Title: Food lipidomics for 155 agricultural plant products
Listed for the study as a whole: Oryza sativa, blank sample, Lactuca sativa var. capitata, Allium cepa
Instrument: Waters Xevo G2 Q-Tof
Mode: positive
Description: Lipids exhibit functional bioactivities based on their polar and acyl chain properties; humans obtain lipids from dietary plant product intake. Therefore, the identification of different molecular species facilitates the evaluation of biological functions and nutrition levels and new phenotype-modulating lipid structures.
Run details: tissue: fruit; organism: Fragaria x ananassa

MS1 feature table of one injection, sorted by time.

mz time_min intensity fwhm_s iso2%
196.998 0.09 1.1e3 2 -
147.931 0.10 1.2e3 1 -
203.053 0.25 4.5e4 6 -
381.079 0.25 2.8e4 6 -
365.105 0.25 2.6e4 8 -
145.049 0.25 1.1e4 6 -
127.039 0.25 1.0e4 6 -
163.059 0.25 5.1e3 7 -
325.113 0.25 3.8e3 7 -
205.105 0.25 1.9e3 7 -
180.087 0.29 7.9e3 7 -
129.054 0.29 5.6e3 7 -
188.072 0.29 4.0e3 6 -
441.246 0.29 4.0e3 5 -
166.087 0.29 3.0e3 6 -
433.111 0.33 3.2e4 8 -
149.060 0.33 1.6e4 6 -
130.050 0.33 8.6e3 7 -
147.076 0.33 5.1e3 6 -
519.111 0.33 5.0e3 9 -
131.049 0.33 4.4e3 7 -
271.061 0.33 3.9e3 9 -
153.127 0.33 2.0e3 9 -
293.102 0.33 2.0e3 7 -
187.133 0.33 1.9e3 4 -
133.060 0.33 1.4e3 9 -
247.133 0.34 7.2e3 7 -
148.061 0.36 1.1e3 6 -
221.189 0.37 2.7e4 8 -
203.179 0.37 1.7e4 7 -
239.200 0.37 2.7e3 8 -
143.106 0.37 2.4e3 8 -
123.116 0.37 1.2e3 5 -
135.117 0.39 6.0e3 8 -
179.143 0.39 1.9e3 6 -
127.112 0.39 1.3e3 8 -
279.192 0.40 3.1e3 7 -
133.101 0.40 2.5e3 8 -
255.158 0.54 1.6e3 8 -
269.201 0.63 3.7e3 6 -
268.191 0.65 1.1e3 3 -
267.185 0.66 1.9e3 3 -
224.117 0.67 1.7e3 8 -
534.331 0.68 1.1e3 5 -
288.286 0.72 1.2e3 2 -
294.206 0.98 1.1e3 6 -
221.117 1.00 1.6e3 7 -
203.179 1.04 1.1e3 7 -
316.284 1.29 3.9e3 6 -
149.023 1.29 4.1e3 6 -
279.160 1.29 1.3e3 5 -
518.322 1.42 1.4e3 7 -
318.299 1.51 2.7e3 5 -
520.336 1.72 4.6e3 6 -
504.322 1.81 8.4e3 4 5
487.295 1.81 5.0e3 3 -
518.340 1.81 1.5e3 3 -
545.348 1.82 1.9e3 3 -
546.366 1.82 1.5e3 3 -
532.354 1.82 1.1e3 2 -
497.342 1.90 1.5e3 5 -
501.376 1.92 6.0e3 3 8
496.338 1.92 4.9e3 5 -
541.370 1.92 1.1e3 3 -
496.355 2.02 1.1e3 2 -
522.354 2.03 1.9e3 4 -
588.362 2.16 1.1e3 4 -
566.380 2.17 1.8e5 4 7
184.073 2.17 1.4e3 5 -
352.322 2.17 1.2e3 5 -
301.235 2.29 2.8e3 4 -
315.252 2.30 2.5e4 4 -
259.187 2.30 2.6e3 4 -
241.181 2.30 2.5e3 4 -
529.414 2.34 1.6e3 2 -
256.263 2.37 3.4e3 4 -
413.361 2.40 3.2e3 2 -
524.372 2.42 1.1e3 3 -
147.932 2.44 1.1e3 5 -
282.278 2.50 3.7e3 3 -
566.395 2.53 1.3e3 2 -
600.417 2.56 1.1e3 8 -
282.280 2.58 1.9e3 5 -
439.356 2.61 3.3e3 5 -
566.382 2.64 1.3e3 6 -
282.221 2.66 3.6e3 3 -
228.195 2.71 4.1e3 3 -
284.294 2.86 3.5e3 3 -
228.196 2.86 3.0e3 3 -
310.311 2.95 1.3e3 3 -
391.284 3.12 2.5e4 7 6
167.034 3.12 4.3e3 7 -
450.356 3.12 2.0e3 8 -
413.264 3.12 1.4e3 6 -
149.024 3.13 7.5e3 6 -
279.160 3.13 3.9e3 5 -
209.083 3.13 1.7e3 6 -
436.343 3.13 1.1e3 5 -
395.366 3.17 1.4e4 4 -
592.456 3.17 8.6e3 4 13
597.411 3.17 3.5e3 5 -
1171.841 3.18 1.7e3 4 -
371.315 3.19 2.5e3 4 -
872.534 3.23 1.2e3 3 -
934.719 3.28 4.8e3 3 -
939.680 3.28 2.6e3 3 17
899.691 3.29 1.2e3 2 -
738.507 3.32 4.1e3 4 -
739.500 3.33 1.3e3 4 -
321.314 3.34 1.1e3 4 -
338.341 3.35 3.7e4 4 3
675.676 3.35 3.4e3 2 -
783.633 3.39 1.3e3 4 -
858.535 3.39 1.2e3 5 -
397.382 3.40 3.3e4 4 6
594.473 3.40 1.9e4 4 11
874.544 3.40 4.1e3 3 -
857.518 3.40 2.2e3 4 -
1175.868 3.40 2.0e3 5 35
1170.908 3.40 2.0e3 3 -
599.428 3.42 3.4e3 7 10
190.957 3.43 1.1e3 7 -
419.315 3.45 1.8e3 7 -
568.427 3.48 5.8e3 3 -
762.506 3.48 1.7e3 2 -
551.422 3.48 1.4e3 1 -
740.523 3.49 8.8e3 5 16
786.532 3.50 1.7e3 3 -
597.489 3.50 1.3e3 2 -
959.573 3.50 5.9e3 5 -
954.617 3.51 6.8e4 5 20
962.751 3.51 1.2e4 6 -
702.503 3.51 2.7e3 7 -
928.721 3.51 1.6e3 5 -
850.546 3.54 3.1e4 6 -
833.519 3.54 3.0e4 8 13
573.487 3.54 2.7e4 6 -
860.546 3.57 1.4e3 7 -
876.561 3.60 3.9e3 6 -
599.507 3.60 2.1e3 12 -
800.519 3.60 1.5e3 7 -
778.537 3.61 2.6e5 7 -
781.545 3.61 8.5e3 7 -
836.589 3.61 3.0e3 6 -
736.491 3.64 2.8e4 5 -
762.527 3.64 2.3e4 5 -
728.521 3.64 2.2e4 9 -
745.501 3.64 1.4e4 5 14
1523.035 3.64 4.6e3 5 -
758.485 3.64 1.5e3 7 -
686.472 3.67 3.2e3 6 -
766.534 3.69 3.0e3 8 -
789.545 3.69 1.4e3 6 -
852.559 3.71 4.1e4 7 -
575.502 3.71 3.8e4 7 -
754.537 3.71 1.3e4 7 -
429.373 3.75 5.8e3 14 -
792.561 3.78 6.4e4 11 -
714.550 3.78 6.0e4 8 -
1560.096 3.78 7.6e3 8 -
780.437 3.78 3.3e3 11 -
781.376 3.78 1.1e3 8 -
780.552 3.82 7.1e5 8 14
738.505 3.82 1.2e5 6 -
764.543 3.82 1.8e4 8 -
747.516 3.82 1.3e4 8 -
1518.053 3.82 1.2e4 6 -
838.605 3.82 6.0e3 9 -
742.533 3.82 4.9e3 16 -
741.521 3.82 2.7e3 9 -
730.536 3.85 2.6e4 9 10
688.490 3.85 8.1e3 14 -
932.629 3.85 5.9e3 5 -
878.575 3.85 3.6e3 8 -
934.638 3.85 1.2e3 8 -
768.550 3.88 5.7e3 9 -
698.550 3.88 3.7e3 13 -
577.514 3.91 4.1e3 17 -
854.571 3.91 3.4e3 7 -
786.524 3.92 4.8e3 8 -
959.643 3.92 3.2e3 5 -
716.568 3.92 1.6e3 5 -
807.561 3.92 1.1e3 13 -
814.604 3.94 3.8e3 9 -
1537.105 3.94 2.8e3 7 -
551.498 3.94 2.3e3 9 -
756.549 3.96 5.0e5 6 13
1513.099 3.96 9.5e3 9 -
1471.047 3.96 8.4e3 6 -
794.568 3.96 6.1e3 13 -
714.502 4.00 1.1e5 8 12
1564.121 4.00 1.7e4 10 48
1538.109 4.00 1.6e4 8 54
1496.065 4.00 1.4e4 8 50
1454.017 4.00 4.9e3 6 -
573.481 4.00 2.3e3 8 -
782.563 4.03 7.5e5 10 14
740.517 4.03 1.5e5 11 13
1522.081 4.03 1.4e4 7 -
880.588 4.03 5.2e3 11 -
